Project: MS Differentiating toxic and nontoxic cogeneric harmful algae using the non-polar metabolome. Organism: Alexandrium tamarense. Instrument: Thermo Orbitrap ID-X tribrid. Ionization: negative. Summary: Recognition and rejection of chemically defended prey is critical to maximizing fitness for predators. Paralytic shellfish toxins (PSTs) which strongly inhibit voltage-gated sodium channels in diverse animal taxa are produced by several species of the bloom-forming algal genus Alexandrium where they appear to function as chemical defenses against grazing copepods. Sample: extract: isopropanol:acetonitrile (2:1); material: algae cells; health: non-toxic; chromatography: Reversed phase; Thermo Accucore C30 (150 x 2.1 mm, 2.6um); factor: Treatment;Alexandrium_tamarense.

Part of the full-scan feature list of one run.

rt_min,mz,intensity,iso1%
1.72,864.502,1.6e5,-
1.72,537.308,1.4e5,-
1.72,358.210,1.3e5,-
1.72,501.287,1.2e5,-
1.72,877.405,1.1e5,-
1.73,651.300,5.4e5,39
1.73,173.435,2.0e5,-
1.73,506.304,1.8e5,-
1.73,452.279,1.0e5,-
1.73,1729.100,1.0e5,116
1.73,441.253,6.8e5,18
1.73,323.190,1.8e5,-
1.73,573.283,1.8e5,-
1.73,1268.711,1.0e5,73
1.73,703.380,1.0e5,-
1.74,357.207,5.6e5,-
1.74,863.426,5.5e5,-
1.74,774.452,4.4e5,47
1.74,863.499,3.5e5,-
1.74,608.243,2.4e5,-
1.74,651.376,2.4e5,40
1.74,697.290,2.3e5,34
1.74,337.184,2.1e5,-
1.74,987.530,2.0e5,48
1.75,534.330,1.3e5,-
1.75,763.528,1.2e5,-
1.75,399.254,1.0e5,-
1.76,485.280,3.8e5,22
1.76,717.349,3.3e5,47
1.77,666.386,5.5e5,47
1.77,529.306,2.7e5,33
1.77,393.172,1.7e5,-
1.77,573.331,1.6e5,-
1.77,597.319,1.1e5,-
1.78,297.244,4.6e5,18
1.78,993.507,3.3e5,62
1.78,642.386,2.0e5,46
1.78,879.421,1.4e5,-
1.78,971.536,1.1e5,-
1.78,1054.514,1.0e5,-
1.78,1137.620,1.0e5,74
1.78,243.197,1.0e5,-
1.79,392.248,4.3e5,21
1.79,789.483,3.1e5,49
1.79,837.431,2.8e5,48
1.79,250.145,2.7e5,-
1.79,742.417,1.6e5,-
1.79,1139.635,1.3e5,84
1.79,595.312,1.3e5,-
1.80,558.364,2.1e5,-
1.80,707.365,2.0e5,-
1.80,170.833,1.9e5,-
1.80,523.350,1.0e5,-
1.81,1039.512,5.9e5,52
1.81,877.460,5.2e5,-
1.81,691.349,4.2e5,49
1.81,623.274,2.9e5,26
1.81,577.284,2.4e5,30
1.81,967.491,2.1e5,38
1.81,833.342,1.5e5,-
1.81,499.269,1.5e5,-
1.81,805.326,1.5e5,42
1.81,975.496,1.4e5,-
1.81,664.373,1.4e5,-
1.81,463.292,1.4e5,-
1.82,634.359,1.7e5,42
1.82,299.099,1.5e5,-
1.82,1019.486,1.4e5,62
1.82,819.420,1.4e5,-
1.82,933.450,1.2e5,-
1.83,369.207,1.4e5,-
1.83,977.512,1.4e5,56
1.83,979.685,1.1e5,-
1.84,635.307,4.7e5,36
1.84,571.288,3.4e5,26
1.84,973.426,2.2e5,-
1.84,367.216,2.2e5,28
1.84,349.205,1.6e5,-
1.84,845.433,1.2e5,-
1.84,1093.662,1.0e5,-
1.84,969.656,1.0e5,-
1.84,909.449,3.4e5,60
1.84,608.380,3.2e5,30
1.84,658.417,1.6e5,-
1.84,927.436,1.5e5,48
1.84,701.210,1.1e5,-
1.84,787.391,1.1e5,-
1.85,1049.533,3.7e5,101
1.86,353.212,4.8e5,24
1.86,756.433,4.4e5,69
1.86,725.379,3.8e5,43
1.86,784.994,2.0e5,-
1.86,416.338,1.8e5,-
1.86,1003.491,1.6e5,58
1.86,801.368,1.1e5,-
1.87,921.449,4.7e5,65
1.87,418.263,3.9e5,35
1.87,861.434,2.4e5,54
1.87,727.414,2.1e5,-
1.87,419.302,2.0e5,-
